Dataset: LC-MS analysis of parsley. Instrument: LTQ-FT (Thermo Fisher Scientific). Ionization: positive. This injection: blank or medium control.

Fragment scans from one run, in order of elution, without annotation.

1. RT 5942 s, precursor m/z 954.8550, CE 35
433.0671 9; 654.8070 15; 685.1050 7; 699.0648 7; 699.7685 23; 702.3481 7; 703.5492 7; 937.2820 16; 937.9651 100; 938.9249 24

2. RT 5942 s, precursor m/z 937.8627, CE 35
417.1451 100; 418.0182 40; 431.2278 26; 435.2565 16; 608.8152 22; 687.3255 20; 724.4059 16; 829.4990 21; 920.0118 18; 922.8819 16

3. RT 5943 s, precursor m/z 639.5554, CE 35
282.3522 39; 371.3693 20; 387.2927 17; 389.3764 100; 390.4262 22; 406.9763 72; 594.7693 47; 611.5775 21; 621.4981 54; 622.5704 46

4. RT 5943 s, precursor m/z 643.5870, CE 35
301.0567 7; 312.6809 7; 353.3013 9; 389.3073 13; 459.3877 22; 523.0179 29; 597.8828 8; 625.6479 26; 626.7950 63; 627.4340 100

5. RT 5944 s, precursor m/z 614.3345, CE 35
264.9303 6; 309.1705 6; 415.3371 29; 567.5565 20; 568.6957 10; 573.0571 6; 577.4880 6; 595.5312 31; 596.4896 43; 597.4407 100

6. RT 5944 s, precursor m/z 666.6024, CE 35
311.2413 27; 407.4396 22; 495.8837 22; 622.4354 33; 623.5546 22; 624.3976 30; 626.4158 40; 649.7451 80; 650.5939 100; 651.5035 42

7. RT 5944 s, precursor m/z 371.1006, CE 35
353.3398 7; 355.1042 100

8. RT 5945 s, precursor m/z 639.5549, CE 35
371.4117 21; 387.3298 24; 389.3082 100; 390.4084 25; 406.9432 75; 407.8666 15; 594.6889 39; 611.5413 26; 621.5824 73; 622.5609 48

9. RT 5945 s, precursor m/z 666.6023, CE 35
283.1473 30; 389.0467 20; 415.4100 21; 525.7466 13; 600.0134 13; 619.3713 18; 622.7674 14; 649.7382 43; 650.5340 100; 651.5869 48

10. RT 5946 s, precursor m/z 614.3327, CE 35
415.2856 21; 509.3585 6; 553.3592 8; 554.5734 6; 567.5523 18; 568.7621 11; 583.3866 9; 595.5116 36; 596.3760 28; 597.4103 100

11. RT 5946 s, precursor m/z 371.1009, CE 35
352.3208 4; 353.3174 7; 355.1110 100

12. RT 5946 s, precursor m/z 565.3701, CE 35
253.1179 100; 254.2116 17; 281.3453 65; 282.3350 22; 295.1542 7; 299.3029 12; 327.3693 15; 546.8411 23; 547.6143 73; 548.6198 17

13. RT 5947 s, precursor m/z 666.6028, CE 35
389.3987 48; 406.4909 20; 415.4175 39; 599.7151 22; 625.4560 35; 642.9329 29; 643.7655 21; 649.1323 67; 649.7721 100; 650.6900 40

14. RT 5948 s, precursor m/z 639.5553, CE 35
282.2598 45; 387.2246 19; 389.2302 100; 390.3717 20; 406.8909 68; 594.7017 36; 611.6866 21; 612.6425 11; 621.5524 53; 622.5904 32

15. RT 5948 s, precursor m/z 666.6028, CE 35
311.2007 42; 389.4454 31; 622.2097 19; 623.0027 37; 623.7791 26; 624.5267 20; 626.6605 20; 649.9639 74; 650.6921 100; 651.5347 60

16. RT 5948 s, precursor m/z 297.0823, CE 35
239.2234 3; 278.2999 6; 279.2517 16; 281.1645 100

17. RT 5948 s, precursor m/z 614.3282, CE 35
309.2768 7; 415.3018 22; 567.6265 11; 568.4762 9; 577.4987 7; 578.5992 6; 582.7062 8; 595.5523 31; 596.5699 30; 597.3461 100

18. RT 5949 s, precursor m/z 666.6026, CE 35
311.1141 24; 417.3405 11; 469.2826 9; 521.4726 8; 623.5207 8; 625.3696 23; 631.4893 19; 640.1797 12; 648.8131 45; 649.6417 100

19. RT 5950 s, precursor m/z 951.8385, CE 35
431.1807 22; 433.0217 4; 447.2183 5; 683.3862 8; 684.7880 3; 697.6743 38; 698.5799 4; 701.4902 13; 935.3735 43; 936.0494 100

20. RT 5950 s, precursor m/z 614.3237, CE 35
309.0366 6; 353.3965 7; 415.2182 19; 509.4055 9; 567.5125 16; 568.4911 6; 583.4202 11; 595.5030 25; 596.4217 39; 597.3454 100

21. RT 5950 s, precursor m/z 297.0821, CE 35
278.1624 4; 279.2195 14; 281.1425 100

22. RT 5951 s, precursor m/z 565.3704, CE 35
237.0460 8; 253.1006 100; 254.1438 14; 281.3421 83; 295.2281 7; 309.3508 77; 327.3937 20; 546.7730 25; 547.5222 78; 548.4653 20

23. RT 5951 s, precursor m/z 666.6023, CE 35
371.3207 9; 412.8184 11; 458.4805 10; 498.0742 8; 578.8409 15; 603.3235 8; 606.6716 8; 625.1763 11; 648.4457 100; 649.4292 45

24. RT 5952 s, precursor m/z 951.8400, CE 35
431.1904 12; 433.2158 4; 447.2272 3; 683.3256 4; 696.8896 4; 697.7650 18; 701.4909 9; 934.6852 11; 935.8401 100; 951.8384 4

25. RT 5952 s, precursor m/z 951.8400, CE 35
431.2153 15; 683.1946 5; 697.6290 31; 698.6664 8; 701.4695 18; 702.4604 3; 933.8563 3; 935.1453 7; 935.8765 100; 936.9698 36

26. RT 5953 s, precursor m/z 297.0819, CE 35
239.1540 2; 251.1390 2; 279.3309 13; 281.0851 100

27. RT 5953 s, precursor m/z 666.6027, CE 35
380.4083 19; 456.4479 19; 469.5253 22; 557.9787 20; 559.4753 18; 630.4669 19; 648.0460 58; 648.8073 100; 649.7862 53; 657.9037 20

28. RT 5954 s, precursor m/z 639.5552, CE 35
369.2908 18; 371.3074 21; 387.2491 22; 388.7377 14; 389.3618 99; 407.1879 46; 429.8700 8; 611.6807 25; 620.8431 24; 621.6021 100

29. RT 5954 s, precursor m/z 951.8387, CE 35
431.2912 7; 449.1233 3; 683.4778 3; 697.6414 21; 701.4003 7; 933.8250 4; 935.8198 100

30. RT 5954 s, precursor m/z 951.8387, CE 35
431.0833 17; 449.0907 3; 683.2739 8; 697.6223 38; 698.6940 8; 701.4962 16; 933.8562 5; 935.2878 20; 935.9324 100; 936.8531 33

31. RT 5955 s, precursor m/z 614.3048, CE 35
220.9086 9; 265.2750 8; 415.3249 26; 551.3300 8; 553.5876 10; 567.5122 18; 568.5322 12; 595.6014 31; 596.5873 61; 597.4299 100

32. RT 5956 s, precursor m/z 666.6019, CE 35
311.2693 12; 414.1357 12; 498.0960 17; 563.9603 22; 609.3474 13; 621.3693 30; 624.7863 14; 648.0771 34; 648.7788 100; 649.7575 31

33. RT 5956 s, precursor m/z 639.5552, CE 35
205.0995 9; 369.2469 12; 371.3616 18; 387.1501 20; 389.3323 100; 406.1779 9; 406.9371 60; 611.5604 28; 620.7913 20; 621.5096 80

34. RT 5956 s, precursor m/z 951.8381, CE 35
431.1984 17; 433.1489 5; 447.2275 5; 683.4249 8; 697.5910 37; 698.6962 7; 701.5624 15; 935.2149 21; 935.8912 100; 936.9676 39

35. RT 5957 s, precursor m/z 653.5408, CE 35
371.3525 9; 383.4424 18; 389.4184 9; 401.3052 14; 403.3647 11; 443.3973 14; 599.6830 15; 617.5963 15; 634.7711 33; 635.6558 100

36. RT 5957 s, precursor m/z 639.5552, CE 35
388.3226 21; 389.3441 40; 390.3001 65; 407.0244 30; 408.0205 37; 594.6891 100; 595.6238 36; 612.5775 21; 622.5387 64; 623.4636 42

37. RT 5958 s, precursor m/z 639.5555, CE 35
369.3491 12; 371.3383 20; 387.1321 25; 388.8078 11; 389.4625 93; 406.8760 77; 611.6042 19; 620.7646 19; 621.5338 100; 622.4491 8

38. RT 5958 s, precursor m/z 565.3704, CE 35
253.0804 100; 254.0717 9; 281.3020 72; 282.2663 32; 295.0292 6; 327.3914 16; 519.4069 6; 546.5233 17; 547.5479 76; 548.5884 19

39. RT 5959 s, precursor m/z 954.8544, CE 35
433.3097 10; 654.0053 8; 654.8248 13; 685.5024 6; 698.7512 10; 699.7443 34; 703.4514 23; 937.2666 37; 937.9348 100; 938.9792 25

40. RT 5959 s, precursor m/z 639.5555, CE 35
282.2733 96; 283.2972 16; 389.3281 29; 390.3140 42; 407.9303 27; 594.7134 100; 595.7013 33; 612.6320 16; 622.5622 60; 623.4952 42

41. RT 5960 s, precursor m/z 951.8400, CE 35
431.1523 8; 432.2309 7; 433.1861 4; 653.7339 16; 697.7441 9; 698.6409 21; 702.6682 12; 935.8040 6; 936.8496 100; 937.9502 24

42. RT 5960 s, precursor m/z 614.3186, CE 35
270.9646 7; 381.4446 7; 415.3030 31; 479.3422 6; 509.6808 7; 568.5247 7; 583.3956 11; 595.3498 27; 596.5887 54; 597.4619 100

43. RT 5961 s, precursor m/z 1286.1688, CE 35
701.7110 91; 824.8752 80; 861.6678 100; 1006.1156 86; 1021.6235 49; 1043.0536 86; 1047.3303 66; 1070.1443 89; 1167.9653 68; 1268.9637 78

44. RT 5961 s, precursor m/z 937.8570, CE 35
368.3084 38; 417.2136 100; 431.2688 41; 433.2361 34; 484.3211 31; 683.5467 30; 685.6460 51; 919.2435 66; 920.1977 38; 923.9234 29

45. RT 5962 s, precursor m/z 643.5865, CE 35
282.3049 21; 283.2883 35; 284.3521 13; 312.3408 13; 373.4344 17; 596.7781 67; 597.5427 28; 614.8643 12; 624.7463 100; 625.6782 89

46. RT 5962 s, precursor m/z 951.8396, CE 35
431.1287 7; 432.1818 6; 653.7489 14; 697.5731 9; 698.5394 24; 702.4893 8; 906.8654 5; 936.1611 7; 936.8810 100; 937.8926 25

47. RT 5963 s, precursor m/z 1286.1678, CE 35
580.6485 84; 741.7448 30; 787.4180 20; 831.8098 35; 941.8960 34; 1006.1824 25; 1062.1450 21; 1239.6868 65; 1251.3317 92; 1268.8733 100

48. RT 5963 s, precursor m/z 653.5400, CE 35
383.3499 27; 389.2477 16; 401.2714 24; 403.3270 10; 443.4417 11; 599.5593 12; 611.0858 7; 617.6479 7; 634.8688 38; 635.6611 100

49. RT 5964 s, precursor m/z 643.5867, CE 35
391.3620 17; 392.2670 19; 409.8176 21; 595.6069 18; 596.6586 57; 597.5259 63; 607.6971 17; 624.7708 70; 625.5062 100; 626.5485 31

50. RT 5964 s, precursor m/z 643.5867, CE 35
282.2164 12; 283.2129 11; 331.3411 12; 429.0833 10; 459.3228 15; 523.1878 23; 598.0065 27; 608.5060 14; 626.3608 60; 627.5273 100

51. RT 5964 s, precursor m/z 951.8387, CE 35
431.3078 6; 432.1816 10; 653.6089 13; 697.7507 7; 698.7166 24; 699.6343 4; 702.2917 11; 906.8182 4; 936.8108 100; 937.8033 21

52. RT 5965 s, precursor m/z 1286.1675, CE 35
420.7951 36; 595.3397 65; 848.7220 43; 975.0808 100; 1004.8284 55; 1005.4722 98; 1061.2688 75; 1130.7070 64; 1245.7659 54; 1259.0344 100

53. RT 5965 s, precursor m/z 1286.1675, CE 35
474.1243 41; 501.3510 54; 634.6753 95; 673.5665 28; 791.6118 54; 829.3033 39; 856.2316 44; 1087.3062 73; 1268.9647 100

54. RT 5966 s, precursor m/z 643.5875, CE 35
282.2844 27; 283.2853 13; 391.3143 15; 392.3995 22; 567.3521 18; 596.7050 54; 597.5668 35; 624.6727 36; 625.4518 100; 626.4648 17

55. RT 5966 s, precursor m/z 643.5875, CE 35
265.7502 14; 283.3091 14; 439.0845 12; 459.3456 33; 523.1511 29; 573.6719 14; 608.6349 20; 625.6627 41; 626.7601 100; 627.4874 49

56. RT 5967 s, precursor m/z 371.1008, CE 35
352.4096 7; 353.3060 5; 355.1071 100

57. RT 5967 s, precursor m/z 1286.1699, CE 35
703.0507 56; 871.8632 64; 908.2927 65; 1032.0846 65; 1034.1731 42; 1131.0345 65; 1193.5972 100; 1245.0891 42; 1250.2134 49; 1283.7051 61

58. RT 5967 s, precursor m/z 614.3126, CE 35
325.0818 7; 415.2863 29; 509.5258 7; 553.7203 6; 567.6276 12; 568.5154 9; 583.0458 11; 595.5089 36; 596.4720 34; 597.2917 100

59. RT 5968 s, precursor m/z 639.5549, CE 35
282.2945 59; 387.2769 25; 389.3698 100; 390.3497 26; 407.0117 71; 408.0362 18; 594.6591 67; 611.6473 21; 621.6058 65; 622.5783 57

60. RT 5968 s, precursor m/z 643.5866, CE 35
283.2571 14; 389.3967 19; 459.3143 20; 523.0458 15; 597.9421 26; 598.6729 18; 609.3890 15; 625.5844 36; 626.6503 57; 627.3487 100

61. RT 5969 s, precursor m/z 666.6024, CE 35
283.0731 31; 389.2781 17; 407.1019 17; 622.9054 17; 623.6746 27; 625.4882 21; 640.0875 14; 649.7469 36; 650.6524 100; 651.6870 16

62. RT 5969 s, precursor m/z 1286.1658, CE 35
385.9967 17; 713.7993 56; 915.6781 18; 939.3496 28; 968.0669 21; 1011.5889 56; 1023.8466 28; 1049.4894 40; 1268.4692 100; 1276.7454 17

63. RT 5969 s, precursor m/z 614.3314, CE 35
309.0460 4; 315.1704 5; 415.1810 16; 555.1930 7; 567.6677 22; 568.8041 6; 573.3150 5; 595.5504 38; 596.3153 18; 597.3120 100

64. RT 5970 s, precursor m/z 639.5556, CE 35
282.2777 54; 371.4001 21; 387.1945 21; 389.3142 100; 390.3105 25; 406.8355 57; 594.7501 58; 611.6758 19; 621.5934 58; 622.5373 42

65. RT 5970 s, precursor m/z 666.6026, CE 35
389.3474 28; 390.4094 21; 415.4348 20; 458.4059 20; 622.3962 24; 623.6603 58; 625.0340 27; 649.9510 67; 650.6367 100; 651.5872 59

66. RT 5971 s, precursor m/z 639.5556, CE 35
282.3068 100; 389.2823 23; 390.3063 32; 406.9379 17; 407.9511 22; 594.7259 86; 595.6987 24; 612.6462 14; 622.6372 45; 623.6855 21

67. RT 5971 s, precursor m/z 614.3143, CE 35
265.1179 6; 415.1106 20; 437.4564 6; 509.3743 10; 567.5910 19; 568.5073 15; 577.5672 6; 595.6627 51; 596.6309 56; 597.5717 100

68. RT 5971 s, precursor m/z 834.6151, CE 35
281.1520 7; 309.1948 11; 355.2250 11; 357.2643 13; 591.3539 10; 635.2250 100; 788.5789 6; 815.8836 6; 816.8463 12; 817.5056 17

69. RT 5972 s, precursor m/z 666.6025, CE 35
389.2565 10; 407.1072 9; 439.3610 8; 457.4048 14; 607.5073 12; 625.4814 12; 631.5926 18; 648.6467 23; 649.6777 100; 650.6926 15

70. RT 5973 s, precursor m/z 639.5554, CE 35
282.2617 44; 371.1959 20; 387.1366 19; 389.2319 100; 390.3968 17; 406.8453 58; 594.8128 51; 611.5572 17; 621.6080 66; 622.5844 32

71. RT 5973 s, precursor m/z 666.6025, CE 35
283.3291 13; 311.2160 53; 338.3511 33; 415.2915 14; 561.7075 15; 623.5284 15; 626.8289 20; 649.8016 69; 650.7632 100; 651.6650 32

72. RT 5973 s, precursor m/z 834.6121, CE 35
265.2326 8; 267.0294 12; 355.0001 8; 356.1806 21; 357.2348 8; 591.3571 8; 635.4131 100; 816.0090 9; 816.8972 34; 817.8146 7

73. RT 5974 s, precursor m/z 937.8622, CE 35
417.1610 100; 431.4501 36; 606.4958 24; 626.5449 19; 683.8038 19; 685.6498 33; 865.5462 22; 877.7208 37; 901.7131 29; 919.4164 39

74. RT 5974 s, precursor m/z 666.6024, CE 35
337.4092 15; 371.3917 15; 389.3821 16; 417.4646 18; 579.3393 8; 621.2847 11; 623.6249 24; 625.5280 19; 649.5593 100; 650.6346 11

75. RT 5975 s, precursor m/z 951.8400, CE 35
431.2253 8; 433.1260 2; 447.3242 3; 683.5438 5; 685.3254 3; 697.6473 33; 698.4576 3; 701.4671 6; 935.0366 17; 935.9085 100

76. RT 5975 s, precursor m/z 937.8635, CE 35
368.4360 21; 417.1733 100; 431.0669 30; 449.1490 19; 491.4428 21; 625.7205 22; 685.5965 58; 686.8048 23; 918.6104 21; 919.3866 37

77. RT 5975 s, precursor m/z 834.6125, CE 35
281.0416 8; 353.1465 8; 355.1398 13; 356.4080 9; 357.2269 8; 591.2277 14; 634.7676 13; 635.4506 100; 816.1769 23; 817.1396 23

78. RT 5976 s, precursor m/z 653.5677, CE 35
219.0581 7; 323.3914 14; 371.3660 6; 389.4048 14; 401.3505 16; 439.2990 7; 443.5322 12; 599.5566 13; 634.6061 20; 635.6362 100

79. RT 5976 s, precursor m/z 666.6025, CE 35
336.3927 28; 370.4498 10; 469.4497 10; 479.0643 15; 575.6640 11; 578.7042 14; 610.3801 22; 647.5981 15; 648.7006 100; 649.5026 29

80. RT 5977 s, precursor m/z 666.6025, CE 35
397.2861 22; 415.4762 12; 417.4139 20; 457.4701 14; 607.5135 15; 621.4906 17; 625.5259 28; 639.5234 11; 648.9416 30; 649.6075 100

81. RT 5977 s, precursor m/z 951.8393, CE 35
431.2267 20; 433.1974 3; 449.0248 5; 697.6527 32; 701.6284 10; 904.9985 3; 932.8900 5; 933.8161 8; 935.3681 44; 936.0508 100

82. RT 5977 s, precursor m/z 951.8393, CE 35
431.2235 11; 432.2810 3; 449.1231 3; 683.4013 5; 697.5805 24; 698.6208 7; 701.5583 14; 933.7288 3; 935.8809 100; 936.8754 23

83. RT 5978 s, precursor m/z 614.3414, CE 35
315.1462 10; 415.2211 65; 550.6194 12; 564.4947 18; 567.5386 27; 568.5036 25; 577.7869 8; 595.5941 86; 596.7250 97; 597.4645 100

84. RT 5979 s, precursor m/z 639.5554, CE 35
253.1737 4; 369.3609 14; 371.2820 23; 387.2762 22; 389.3198 100; 406.8718 67; 611.6354 27; 620.3537 5; 620.9869 35; 621.6281 97

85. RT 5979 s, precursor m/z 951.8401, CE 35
430.7503 3; 431.3519 10; 433.3115 4; 449.0599 3; 683.1724 3; 697.6385 28; 701.5065 11; 933.1296 7; 935.0884 13; 935.8839 100

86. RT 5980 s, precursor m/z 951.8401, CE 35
431.2528 15; 447.1378 6; 683.6025 7; 697.6520 28; 698.6476 6; 701.5081 14; 933.7618 6; 935.2031 10; 935.8791 100; 937.0305 35

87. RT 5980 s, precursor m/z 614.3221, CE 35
271.0896 9; 415.0418 27; 479.4029 8; 509.5400 12; 553.5688 17; 555.3772 7; 567.7800 22; 595.4981 43; 596.6750 62; 597.5786 100

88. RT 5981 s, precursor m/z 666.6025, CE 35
585.3444 12; 595.1107 9; 604.6635 9; 620.4333 8; 624.5146 10; 625.6179 11; 630.2591 10; 647.5471 25; 648.5346 100; 649.6589 25

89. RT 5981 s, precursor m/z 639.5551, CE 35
205.0798 5; 369.2441 12; 370.9759 12; 387.3058 24; 389.2816 100; 406.2578 8; 406.9591 55; 611.6257 22; 620.5638 20; 621.6586 98

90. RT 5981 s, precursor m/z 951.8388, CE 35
431.1431 9; 432.2634 3; 433.2697 4; 447.1007 4; 683.2932 5; 697.6470 27; 698.7354 5; 701.5262 20; 935.8333 100; 936.9189 24

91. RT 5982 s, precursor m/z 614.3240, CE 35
351.3549 8; 415.3572 21; 509.5451 11; 553.3259 17; 567.5776 27; 568.4811 10; 578.1014 11; 595.5109 46; 596.3335 50; 597.4014 100

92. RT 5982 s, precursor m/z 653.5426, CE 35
383.3822 16; 389.2982 16; 401.1881 20; 406.6740 10; 443.4451 7; 453.3190 7; 599.5828 9; 617.4274 8; 634.8384 36; 635.6217 100

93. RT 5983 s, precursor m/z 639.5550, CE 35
369.3259 7; 371.2411 22; 387.1948 18; 389.3774 90; 406.2416 11; 406.9334 50; 429.7332 5; 593.3379 7; 611.5690 21; 621.4112 100

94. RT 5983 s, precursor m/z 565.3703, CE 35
211.0727 3; 237.0566 7; 253.1526 100; 254.2334 10; 505.3184 5; 509.5227 4; 529.6270 5; 546.4519 10; 547.5145 84; 548.5547 17

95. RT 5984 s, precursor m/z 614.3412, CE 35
283.2321 14; 415.3328 32; 525.3275 12; 553.3279 15; 567.6044 35; 568.4955 18; 573.0588 10; 595.4741 64; 596.8235 100; 597.5138 82

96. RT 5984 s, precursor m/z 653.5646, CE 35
265.1931 8; 323.3111 8; 383.4153 15; 389.3859 13; 401.3144 15; 406.9466 7; 443.2383 7; 599.6797 8; 634.7501 30; 635.6532 100

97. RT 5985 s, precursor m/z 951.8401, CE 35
431.2997 9; 432.1675 4; 653.7726 19; 697.6420 7; 698.6944 30; 701.3408 6; 702.5811 16; 936.3364 15; 936.9846 100; 938.0493 27

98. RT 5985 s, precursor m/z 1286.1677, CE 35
746.7395 36; 976.1395 71; 1077.2079 45; 1170.5111 24; 1213.1200 23; 1240.1006 97; 1240.8735 100; 1269.5638 40; 1271.4131 33; 1275.9178 28

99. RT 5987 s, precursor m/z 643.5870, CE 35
282.3073 43; 391.3491 13; 410.0690 16; 583.7637 14; 596.6644 57; 597.6091 34; 614.7670 14; 624.4278 55; 625.6284 100; 626.6118 25

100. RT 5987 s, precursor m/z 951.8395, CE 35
431.4489 7; 432.1976 6; 653.7210 16; 697.6307 7; 698.6039 23; 699.6977 4; 702.5620 10; 906.8331 4; 936.8081 100; 937.9935 22
